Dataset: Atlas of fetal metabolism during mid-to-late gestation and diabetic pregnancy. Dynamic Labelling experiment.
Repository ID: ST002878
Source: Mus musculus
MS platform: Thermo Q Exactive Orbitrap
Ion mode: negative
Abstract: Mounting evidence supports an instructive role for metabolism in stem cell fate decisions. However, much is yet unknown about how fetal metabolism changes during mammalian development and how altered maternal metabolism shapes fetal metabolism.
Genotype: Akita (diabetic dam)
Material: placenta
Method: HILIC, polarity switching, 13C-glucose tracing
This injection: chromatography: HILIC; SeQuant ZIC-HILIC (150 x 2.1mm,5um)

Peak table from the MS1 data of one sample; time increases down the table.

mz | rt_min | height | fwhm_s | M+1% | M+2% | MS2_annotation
157.035 | 6.45 | 8.2e5 | 19 | - | - |
123.999 | 6.45 | 4.5e5 | 19 | - | - |
383.856 | 6.45 | 3.2e5 | 19 | - | - |
194.991 | 6.45 | 3.0e5 | 16 | - | - |
401.827 | 6.45 | 2.6e5 | 19 | - | - |
154.061 | 6.50 | 1.0e7 | 29 | 6 | - |
181.070 | 6.50 | 3.9e6 | 16 | 10 | 3 |
95.984 | 6.50 | 1.9e6 | 28 | - | - |
187.090 | 6.50 | 8.2e5 | 16 | - | - |
219.026 | 6.50 | 3.6e5 | 16 | - | - |
177.930 | 6.50 | 3.0e5 | 32 | - | - |
236.860 | 6.55 | 9.2e6 | 26 | 2 | 20 |
116.958 | 6.55 | 6.9e6 | 75 | 1 | 7 |
220.886 | 6.55 | 2.6e6 | 29 | 3 | 13 |
139.974 | 6.55 | 2.5e6 | 75 | 3 | 7 |
198.904 | 6.55 | 2.2e6 | 32 | 2 | 14 |
154.914 | 6.55 | 2.1e6 | 29 | - | - |
292.826 | 6.55 | 1.4e6 | 26 | 3 | 28 |
192.017 | 6.55 | 1.4e6 | 13 | 5 | 7 |
374.771 | 6.55 | 7.5e5 | 22 | - | - |
276.852 | 6.55 | 7.0e5 | 26 | - | - |
336.816 | 6.55 | 4.7e5 | 22 | - | - |
358.798 | 6.55 | 4.6e5 | 19 | - | - |
216.914 | 6.55 | 3.7e5 | 29 | - | - |
301.826 | 6.55 | 3.6e5 | 22 | - | - |
156.912 | 6.55 | 2.7e5 | 29 | - | - |
430.738 | 6.55 | 2.6e5 | 19 | - | - |
376.769 | 6.55 | 2.6e5 | 19 | - | - |
247.983 | 6.55 | 2.4e5 | 23 | - | - |
204.912 | 6.55 | 2.1e5 | 38 | - | - |
329.929 | 6.55 | 1.9e5 | 16 | - | - |
175.023 | 6.60 | 3.0e7 | 13 | 7 | 1 |
115.002 | 6.60 | 3.3e6 | 13 | - | - |
72.968 | 6.60 | 1.3e6 | 35 | - | - |
174.015 | 6.60 | 1.3e6 | 16 | - | - |
307.113 | 6.60 | 2.9e5 | 13 | - | - |
182.930 | 6.60 | 2.3e5 | 75 | - | - |
172.924 | 6.60 | 2.2e5 | 29 | - | - |
414.764 | 6.60 | 1.9e5 | 19 | - | - |
421.966 | 6.66 | 1.9e6 | 16 | 12 | 13 |
459.921 | 6.66 | 6.2e5 | 16 | - | - |
405.991 | 6.66 | 4.9e5 | 16 | - | - |
483.965 | 6.66 | 3.1e5 | 16 | - | - |
559.876 | 6.66 | 2.1e5 | 13 | - | - |
443.947 | 6.66 | 2.0e5 | 13 | - | - |
346.054 | 6.72 | 5.8e7 | 13 | 11 | 3 |
384.010 | 6.72 | 8.6e6 | 13 | 12 | 6 |
195.049 | 6.72 | 6.3e6 | 13 | 6 | 1 |
134.045 | 6.72 | 1.2e6 | 13 | - | - |
368.036 | 6.72 | 1.0e6 | 13 | 12 | - |
349.064 | 6.72 | 6.7e5 | 13 | 27 | 24 |
233.005 | 6.72 | 3.5e5 | 13 | - | - |
131.045 | 6.77 | 4.2e6 | 16 | 5 | - |
113.034 | 6.77 | 9.0e5 | 13 | - | - |
169.000 | 6.77 | 7.5e5 | 13 | - | - |
114.018 | 6.77 | 4.5e5 | 16 | - | - |
224.967 | 6.77 | 2.2e5 | 13 | - | - |
376.100 | 6.77 | 2.0e5 | 13 | - | - |
145.060 | 6.82 | 3.1e7 | 28 | 15 | 14 |
183.016 | 6.82 | 5.1e6 | 16 | 14 | 13 |
127.050 | 6.82 | 3.5e6 | 25 | 12 | 10 |
130.049 | 6.82 | 1.8e6 | 19 | 6 | 13 |
148.070 | 6.82 | 1.1e6 | 28 | - | - |
325.124 | 6.82 | 1.1e6 | 28 | - | - |
167.042 | 6.82 | 7.4e5 | 19 | 13 | - |
238.983 | 6.82 | 5.9e5 | 16 | 14 | 14 |
578.007 | 6.82 | 5.0e5 | 16 | 21 | - |
331.144 | 6.82 | 5.0e5 | 28 | - | - |
320.928 | 6.82 | 4.9e5 | 13 | - | - |
125.034 | 6.82 | 3.5e5 | 25 | - | - |
109.039 | 6.82 | 2.7e5 | 28 | - | - |
149.074 | 6.82 | 2.6e5 | 28 | - | - |
146.057 | 6.82 | 2.4e5 | 28 | - | - |
324.092 | 6.88 | 1.7e7 | 13 | 13 | 2 |
286.059 | 6.88 | 9.7e6 | 13 | 17 | 8 |
88.039 | 6.88 | 4.7e6 | 13 | 6 | 4 |
292.079 | 6.88 | 4.0e6 | 13 | - | - |
166.016 | 6.88 | 2.6e6 | 13 | - | - |
362.048 | 6.88 | 2.1e6 | 13 | 11 | 6 |
662.099 | 6.88 | 1.8e6 | 16 | 27 | 9 |
540.051 | 6.88 | 1.7e6 | 16 | 22 | 9 |
116.034 | 6.88 | 1.5e6 | 13 | - | - |
168.023 | 6.88 | 9.9e5 | 13 | - | - |
91.049 | 6.88 | 9.8e5 | 19 | - | - |
236.076 | 6.88 | 8.4e5 | 13 | - | - |
289.069 | 6.88 | 6.7e5 | 13 | 26 | - |
242.006 | 6.88 | 6.1e5 | 13 | - | - |
203.972 | 6.88 | 4.7e5 | 13 | - | - |
233.983 | 6.88 | 4.5e5 | 13 | - | - |
291.076 | 6.88 | 3.8e5 | 13 | - | - |
186.039 | 6.88 | 3.5e5 | 13 | - | - |
306.082 | 6.88 | 3.2e5 | 16 | 20 | - |
330.035 | 6.88 | 3.0e5 | 13 | - | - |
279.962 | 6.88 | 2.3e5 | 13 | - | - |
310.113 | 6.88 | 1.9e5 | 19 | - | - |
121.039 | 6.88 | 1.9e5 | 16 | - | - |
108.011 | 6.93 | 2.4e6 | 25 | 2 | 5 |
288.074 | 6.93 | 4.8e5 | 25 | 18 | 37 |
294.094 | 6.93 | 2.5e5 | 25 | - | - |
188.055 | 6.98 | 7.0e5 | 12 | - | - |
326.127 | 7.03 | 3.3e5 | 28 | - | - |
327.130 | 7.03 | 2.7e5 | 28 | - | - |
239.967 | 7.03 | 2.5e5 | 15 | - | - |
412.030 | 7.03 | 2.0e5 | 15 | - | - |
146.044 | 7.08 | 2.1e7 | 12 | 17 | 15 |
128.034 | 7.08 | 5.9e6 | 15 | 14 | 11 |
184.000 | 7.08 | 4.1e6 | 12 | 17 | 14 |
102.054 | 7.08 | 2.9e6 | 12 | - | - |
168.026 | 7.08 | 7.2e5 | 12 | 16 | 15 |
149.054 | 7.08 | 6.8e5 | 12 | - | - |
103.058 | 7.08 | 6.6e5 | 12 | - | - |
403.147 | 7.08 | 4.0e5 | 12 | - | - |
315.070 | 7.08 | 2.6e5 | 12 | - | - |
104.061 | 7.08 | 2.5e5 | 12 | - | - |
234.976 | 7.08 | 2.1e5 | 15 | - | - |
402.163 | 7.08 | 1.9e5 | 12 | - | - |
171.005 | 7.13 | 1.8e7 | 18 | 3 | - |
256.094 | 7.13 | 4.2e6 | 18 | 9 | 1 |
318.094 | 7.13 | 3.6e6 | 18 | 10 | 2 |
197.020 | 7.13 | 3.5e6 | 18 | 5 | - |
242.078 | 7.13 | 2.4e6 | 18 | 7 | - |
168.016 | 7.13 | 1.8e6 | 15 | 4 | 7 |
387.163 | 7.13 | 1.6e6 | 15 | 12 | - |
208.961 | 7.13 | 1.5e6 | 18 | 4 | 8 |
226.047 | 7.13 | 7.4e5 | 18 | - | - |
152.994 | 7.13 | 6.9e5 | 18 | - | - |
328.115 | 7.13 | 5.1e5 | 18 | 18 | - |
192.987 | 7.13 | 4.5e5 | 18 | - | - |
74.022 | 7.13 | 4.1e5 | 31 | - | - |
143.033 | 7.13 | 3.1e5 | 34 | 17 | - |
331.125 | 7.13 | 2.4e5 | 15 | - | - |
321.129 | 7.13 | 2.3e5 | 18 | - | - |
181.026 | 7.13 | 2.3e5 | 18 | - | - |
340.030 | 7.13 | 2.2e5 | 12 | - | - |
223.983 | 7.13 | 2.0e5 | 15 | - | - |
88.039 | 7.18 | 7.8e6 | 12 | 1 | - |
125.016 | 7.18 | 6.6e6 | 15 | 5 | 4 |
367.103 | 7.18 | 5.5e6 | 25 | 30 | 18 |
130.061 | 7.18 | 5.5e6 | 15 | 4 | - |
373.123 | 7.18 | 5.1e6 | 25 | 15 | 9 |
98.005 | 7.18 | 1.8e6 | 15 | 4 | 4 |
179.054 | 7.18 | 1.7e6 | 34 | 15 | - |
113.023 | 7.18 | 1.6e6 | 34 | 14 | 8 |
89.023 | 7.18 | 1.4e6 | 37 | 9 | 7 |
366.107 | 7.18 | 1.4e6 | 25 | - | - |
379.144 | 7.18 | 1.0e6 | 25 | - | - |
372.129 | 7.18 | 1.0e6 | 25 | - | - |
370.113 | 7.18 | 9.4e5 | 25 | 35 | 21 |
228.080 | 7.18 | 9.3e5 | 15 | 10 | - |
101.023 | 7.18 | 8.0e5 | 34 | 12 | 5 |
310.124 | 7.18 | 7.9e5 | 15 | 22 | 9 |
185.075 | 7.18 | 7.8e5 | 34 | - | - |
87.007 | 7.18 | 7.5e5 | 25 | - | - |
118.040 | 7.18 | 7.0e5 | 34 | - | - |
92.033 | 7.18 | 6.6e5 | 34 | - | - |
161.044 | 7.18 | 6.5e5 | 37 | 14 | - |
71.012 | 7.18 | 6.0e5 | 34 | 11 | 9 |
85.028 | 7.18 | 5.4e5 | 34 | 13 | - |
299.086 | 7.18 | 4.6e5 | 15 | - | - |
152.042 | 7.18 | 4.4e5 | 15 | - | - |
316.144 | 7.18 | 3.9e5 | 15 | - | - |
376.133 | 7.18 | 3.6e5 | 21 | 28 | 30 |
112.050 | 7.18 | 3.3e5 | 19 | - | - |
206.962 | 7.18 | 3.0e5 | 15 | - | - |
119.033 | 7.18 | 3.0e5 | 34 | 16 | - |
167.064 | 7.18 | 2.9e5 | 28 | - | - |
267.071 | 7.18 | 2.7e5 | 19 | - | - |
240.038 | 7.18 | 2.2e5 | 15 | - | - |
378.147 | 7.18 | 2.1e5 | 25 | - | - |
131.033 | 7.18 | 2.0e5 | 34 | - | - |
104.034 | 7.23 | 3.2e6 | 28 | 9 | - |
110.984 | 7.23 | 1.2e6 | 12 | - | - |
78.957 | 7.23 | 9.5e5 | 25 | - | - |
191.018 | 7.23 | 7.2e5 | 22 | 8 | - |
215.031 | 7.23 | 6.5e5 | 15 | 15 | 34 |
284.097 | 7.23 | 4.9e5 | 22 | 19 | 10 |
221.051 | 7.23 | 3.0e5 | 15 | - | - |
168.023 | 7.23 | 2.8e5 | 12 | - | - |
290.118 | 7.23 | 2.3e5 | 22 | - | - |
169.006 | 7.23 | 2.3e5 | 15 | - | - |
214.047 | 7.29 | 7.6e6 | 28 | - | - |
188.102 | 7.29 | 2.5e5 | 19 | - | - |
307.113 | 7.29 | 2.5e5 | 25 | - | - |
132.029 | 7.34 | 1.3e7 | 12 | - | - |
133.032 | 7.34 | 2.5e6 | 12 | 6 | 15 |
169.984 | 7.34 | 1.9e6 | 12 | 17 | 10 |
134.035 | 7.34 | 1.6e6 | 9 | - | - |
115.002 | 7.34 | 7.0e5 | 16 | 15 | 11 |
154.010 | 7.34 | 6.6e5 | 16 | 18 | 12 |
160.060 | 7.34 | 5.3e5 | 12 | 6 | - |
188.055 | 7.34 | 3.2e5 | 12 | - | - |
174.039 | 7.39 | 4.3e6 | 12 | 7 | 2 |
96.968 | 7.39 | 1.7e6 | 12 | - | - |
168.026 | 7.39 | 5.0e5 | 12 | - | - |
130.049 | 7.39 | 4.2e5 | 12 | - | - |
114.018 | 7.39 | 3.3e5 | 16 | 11 | - |
272.053 | 7.39 | 2.1e5 | 12 | - | - |
215.050 | 7.44 | 4.4e5 | 28 | 20 | - |
252.003 | 7.44 | 4.2e5 | 22 | - | - |
236.029 | 7.44 | 2.1e5 | 22 | - | - |
273.037 | 7.49 | 2.4e6 | 27 | 7 | - |
182.057 | 7.55 | 1.3e6 | 29 | 5 | - |
244.058 | 7.55 | 3.2e5 | 29 | 6 | - |
74.023 | 7.55 | 3.2e5 | 20 | - | - |
112.039 | 7.55 | 3.0e5 | 17 | 11 | - |
122.984 | 7.55 | 2.1e5 | 29 | - | - |
96.968 | 7.60 | 2.1e6 | 17 | - | - |
300.048 | 7.60 | 8.0e5 | 27 | 8 | - |
334.124 | 7.66 | 9.4e5 | 21 | 14 | 2 |
171.005 | 7.72 | 6.6e5 | 24 | 7 | 4 |
274.103 | 7.72 | 2.6e5 | 24 | 18 | 15 |
236.076 | 7.72 | 2.4e5 | 21 | 10 | - |
131.081 | 7.78 | 1.9e6 | 18 | 9 | 5 |
558.061 | 7.78 | 9.4e5 | 21 | 19 | 8 |
174.087 | 7.78 | 7.9e5 | 18 | 18 | 5 |
204.912 | 7.78 | 2.9e5 | 40 | - | - |
487.098 | 7.84 | 3.4e6 | 20 | 15 | 3 |
428.024 | 7.84 | 3.2e6 | 20 | 12 | 3 |
147.028 | 7.84 | 2.3e6 | 27 | 8 | - |
166.028 | 7.84 | 1.8e6 | 17 | - | - |
129.018 | 7.84 | 1.1e6 | 27 | 8 | 5 |
298.022 | 7.84 | 3.4e5 | 24 | 10 | 5 |
509.079 | 7.84 | 2.9e5 | 20 | 18 | - |
429.056 | 7.84 | 2.7e5 | 20 | 14 | - |
323.027 | 7.90 | 6.0e6 | 24 | 11 | 2 |
117.018 | 7.90 | 1.1e6 | 14 | 17 | 11 |
280.103 | 7.90 | 3.0e5 | 17 | 10 | - |
345.009 | 7.90 | 2.6e5 | 21 | 12 | - |
116.045 | 7.90 | 2.2e5 | 17 | - | - |
193.034 | 7.95 | 5.2e5 | 30 | 9 | 2 |
172.956 | 7.95 | 4.1e5 | 27 | - | - |
78.957 | 7.95 | 3.6e5 | 17 | - | - |
154.946 | 7.95 | 3.1e5 | 27 | - | - |
216.134 | 7.95 | 2.4e5 | 17 | - | - |
628.053 | 8.01 | 5.3e5 | 20 | 23 | 11 |
606.071 | 8.06 | 7.0e6 | 23 | 23 | 10 |
302.532 | 8.06 | 2.2e6 | 20 | 20 | - |
243.026 | 8.06 | 3.9e5 | 20 | - | - |
111.018 | 8.06 | 2.8e5 | 20 | - | - |
612.091 | 8.06 | 2.6e5 | 23 | 22 | 14 |
494.045 | 8.06 | 2.3e5 | 20 | 18 | - |
563.065 | 8.06 | 2.2e5 | 23 | 24 | 9 |
613.137 | 8.12 | 1.1e6 | 20 | 24 | 6 |
233.076 | 8.12 | 5.1e5 | 20 | 8 | - |
78.958 | 8.18 | 4.6e6 | 13 | - | - |
482.126 | 8.18 | 3.8e5 | 17 | 18 | - |
219.061 | 8.18 | 2.6e5 | 17 | - | - |
217.988 | 8.18 | 2.4e5 | 17 | - | - |
295.965 | 8.18 | 2.2e5 | 13 | - | - |
303.011 | 8.23 | 8.4e5 | 17 | - | - |
281.030 | 8.23 | 8.2e5 | 17 | - | - |
134.046 | 8.23 | 7.9e5 | 23 | 5 | - |
346.054 | 8.23 | 4.7e5 | 23 | 12 | - |
161.992 | 8.23 | 4.4e5 | 20 | - | - |
203.066 | 8.23 | 2.2e5 | 17 | - | - |
140.010 | 8.28 | 2.0e7 | 20 | 2 | 1 |
426.020 | 8.28 | 4.7e6 | 17 | 11 | - |
333.058 | 8.28 | 3.2e6 | 16 | 10 | 2 |
314.017 | 8.28 | 8.6e5 | 19 | 9 | 4 |
219.977 | 8.28 | 2.7e5 | 16 | - | - |
105.018 | 8.28 | 2.0e5 | 26 | - | - |
400.988 | 8.28 | 1.9e5 | 13 | - | - |
229.010 | 8.34 | 1.5e6 | 23 | 9 | 7 |
237.987 | 8.34 | 1.1e6 | 13 | - | - |
259.969 | 8.34 | 6.5e5 | 19 | - | - |
357.946 | 8.34 | 2.0e5 | 16 | - | - |
322.043 | 8.40 | 1.5e6 | 20 | 10 | 2 |
347.038 | 8.40 | 4.4e5 | 20 | 13 | 6 |
133.013 | 8.45 | 1.9e7 | 26 | - | - |
78.957 | 8.45 | 5.1e6 | 20 | - | - |
134.016 | 8.45 | 4.5e6 | 26 | 3 | 19 |
115.002 | 8.45 | 4.4e6 | 26 | - | - |
135.019 | 8.45 | 2.9e6 | 26 | 4 | 4 |
116.005 | 8.45 | 9.7e5 | 26 | 9 | 17 |
117.009 | 8.45 | 5.7e5 | 23 | - | - |
96.968 | 8.50 | 1.4e7 | 20 | 0 | 1 |
259.021 | 8.50 | 1.8e6 | 23 | 16 | 9 |
194.945 | 8.50 | 1.7e6 | 20 | - | - |
176.934 | 8.50 | 1.5e6 | 20 | - | - |
274.140 | 8.50 | 8.2e5 | 17 | 13 | - |
230.995 | 8.50 | 7.4e5 | 17 | 7 | - |
216.927 | 8.50 | 7.3e5 | 20 | - | - |
314.904 | 8.50 | 4.5e5 | 20 | - | - |
262.031 | 8.50 | 3.9e5 | 23 | - | - |
292.922 | 8.50 | 3.2e5 | 13 | - | - |
118.950 | 8.50 | 3.1e5 | 26 | - | - |
198.916 | 8.50 | 2.7e5 | 29 | - | - |
336.886 | 8.50 | 2.4e5 | 23 | - | - |
122.905 | 8.50 | 2.2e5 | 26 | - | - |
307.150 | 8.50 | 2.2e5 | 16 | 24 | 10 |
254.912 | 8.50 | 2.1e5 | 23 | - | - |
236.901 | 8.50 | 2.1e5 | 23 | - | - |
207.013 | 8.56 | 7.5e5 | 30 | - | - |
560.137 | 8.56 | 5.3e5 | 19 | 23 | 5 |
265.041 | 8.56 | 3.7e5 | 26 | - | - |
279.565 | 8.56 | 1.9e5 | 19 | - | - |
445.051 | 8.61 | 1.8e6 | 16 | 12 | - |
124.006 | 8.61 | 6.5e5 | 30 | - | - |
195.991 | 8.61 | 3.4e5 | 16 | - | - |
152.001 | 8.67 | 3.0e5 | 30 | - | - |
482.100 | 8.72 | 2.0e6 | 16 | 18 | 7 |
629.132 | 8.72 | 3.8e5 | 16 | 24 | - |
240.546 | 8.72 | 2.7e5 | 16 | 19 | - |
321.062 | 8.72 | 2.1e5 | 13 | - | - |
289.032 | 8.77 | 1.1e6 | 20 | 29 | 19 |
367.103 | 8.77 | 3.2e5 | 10 | - | - |
174.945 | 8.77 | 3.1e5 | 46 | - | - |
277.032 | 8.77 | 2.6e5 | 17 | - | - |
292.042 | 8.77 | 2.4e5 | 20 | - | - |
299.013 | 8.77 | 2.2e5 | 17 | - | - |
135.028 | 8.83 | 8.1e6 | 26 | 4 | 1 |
179.055 | 8.83 | 8.0e6 | 17 | 6 | 1 |
241.011 | 8.83 | 1.4e6 | 20 | 6 | 1 |
161.044 | 8.83 | 1.2e6 | 20 | 6 | - |
359.118 | 8.83 | 4.6e5 | 13 | - | - |
230.995 | 8.83 | 4.3e5 | 17 | - | - |
283.029 | 8.83 | 2.8e5 | 17 | - | - |
201.037 | 8.83 | 2.8e5 | 17 | - | - |
361.005 | 8.83 | 2.2e5 | 13 | - | - |
341.107 | 8.88 | 3.7e5 | 27 | 16 | - |
503.159 | 8.88 | 3.4e5 | 27 | 22 | 7 |
425.079 | 9.00 | 3.6e6 | 18 | 16 | 7 |
565.045 | 9.00 | 2.3e6 | 17 | 28 | 16 | Uridine diphosphate glucose, C15H24N2O17P2 [M-H]-
571.065 | 9.00 | 5.6e5 | 17 | 12 | 5 |
568.055 | 9.00 | 4.9e5 | 17 | 33 | 22 |
296.007 | 9.00 | 4.1e5 | 35 | 9 | 4 |
282.019 | 9.00 | 3.3e5 | 17 | 30 | - |
447.060 | 9.00 | 3.0e5 | 18 | 15 | - |
362.049 | 9.12 | 5.2e6 | 18 | 11 | 3 |
259.021 | 9.18 | 2.4e6 | 18 | 13 | 6 |
254.981 | 9.18 | 2.2e6 | 14 | 7 | 4 |
384.031 | 9.18 | 3.4e5 | 18 | 12 | - |
241.058 | 9.18 | 3.2e5 | 28 | 7 | - |
265.041 | 9.23 | 3.3e5 | 18 | - | - |
505.986 | 9.30 | 1.4e6 | 17 | 12 | 4 |
402.993 | 9.35 | 6.5e5 | 17 | 11 | 4 |
426.020 | 9.35 | 3.7e5 | 17 | 11 | - |
307.150 | 9.35 | 2.7e5 | 17 | 23 | 9 |
172.956 | 9.41 | 5.8e5 | 42 | - | - |
154.946 | 9.41 | 4.1e5 | 42 | - | - |
146.044 | 9.47 | 5.0e5 | 18 | 5 | - |
665.212 | 9.53 | 1.0e6 | 25 | 27 | 9 |
96.959 | 9.59 | 3.6e5 | 18 | - | - |
228.930 | 9.59 | 1.9e5 | 49 | - | - |
88.986 | 9.71 | 9.3e5 | 17 | - | - |
288.948 | 9.71 | 4.5e5 | 21 | - | - |
210.971 | 9.71 | 2.8e5 | 21 | - | - |
184.984 | 9.76 | 1.1e6 | 20 | 8 | 5 |
187.994 | 9.76 | 3.1e5 | 20 | - | - |
305.067 | 9.82 | 5.1e6 | 17 | 26 | - |
588.072 | 9.82 | 4.3e5 | 13 | 19 | 9 |
709.109 | 9.82 | 4.0e5 | 17 | 26 | - |
306.066 | 9.82 | 3.3e5 | 17 | 24 | - |
272.088 | 9.82 | 3.1e5 | 17 | - | - |
351.055 | 9.82 | 2.9e5 | 13 | - | - |
611.142 | 9.87 | 1.5e7 | 17 | 27 | 10 |
94.979 | 9.87 | 3.0e6 | 20 | - | - |
633.124 | 9.87 | 1.4e6 | 17 | 26 | 9 |
655.105 | 9.87 | 5.0e5 | 17 | 28 | 13 |
289.066 | 9.87 | 4.6e5 | 13 | - | - |
271.056 | 9.87 | 4.3e5 | 13 | - | - |
677.087 | 9.87 | 2.5e5 | 17 | 24 | - |
731.091 | 9.87 | 2.2e5 | 17 | 28 | - |
96.959 | 9.93 | 6.4e6 | 17 | - | - |
640.137 | 9.93 | 1.3e6 | 14 | 25 | 7 |
118.940 | 9.93 | 6.1e5 | 20 | - | - |
216.908 | 9.93 | 3.9e5 | 17 | - | - |
98.954 | 9.93 | 2.9e5 | 20 | - | - |
827.264 | 9.93 | 2.8e5 | 20 | 35 | 13 |
174.936 | 9.93 | 2.5e5 | 17 | - | - |
261.072 | 9.98 | 3.2e5 | 14 | - | - |
162.959 | 10.16 | 2.3e5 | 42 | - | - |
604.067 | 10.33 | 1.5e6 | 14 | 28 | 14 |
76.969 | 10.33 | 6.3e5 | 327 | - | - |
301.530 | 10.33 | 4.6e5 | 14 | 24 | - |
607.077 | 10.33 | 2.9e5 | 14 | 32 | 20 |
610.087 | 10.33 | 2.9e5 | 14 | 14 | - |
78.958 | 10.33 | 2.2e5 | 83 | - | - |
626.049 | 10.33 | 1.9e5 | 14 | 32 | 16 |
442.015 | 10.40 | 6.4e5 | 14 | 11 | 3 |
113.014 | 10.56 | 2.0e5 | 14 | - | - |
124.006 | 10.56 | 2.0e5 | 24 | - | - |
191.018 | 10.62 | 1.1e7 | 17 | - | - |
192.022 | 10.62 | 3.1e6 | 14 | - | - |
193.025 | 10.62 | 3.0e6 | 14 | - | - |
111.007 | 10.62 | 2.1e6 | 17 | - | - |
194.028 | 10.62 | 9.1e5 | 14 | - | - |
112.011 | 10.62 | 7.6e5 | 14 | - | - |
173.008 | 10.62 | 3.1e5 | 24 | - | - |
195.032 | 10.62 | 2.9e5 | 14 | 24 | - |
87.007 | 10.62 | 2.6e5 | 17 | - | - |
129.018 | 10.62 | 2.5e5 | 28 | - | - |
94.979 | 10.85 | 2.9e6 | 17 | - | - |
338.987 | 10.85 | 1.1e6 | 17 | 17 | 12 |
341.997 | 10.85 | 2.9e5 | 17 | 16 | 15 |
345.007 | 10.85 | 2.7e5 | 17 | - | - |
94.979 | 11.14 | 3.0e6 | 24 | - | - |
131.081 | 11.37 | 3.0e5 | 27 | 8 | - |
116.927 | 11.43 | 2.6e6 | 55 | - | - |
194.904 | 11.43 | 2.6e6 | 55 | - | - |
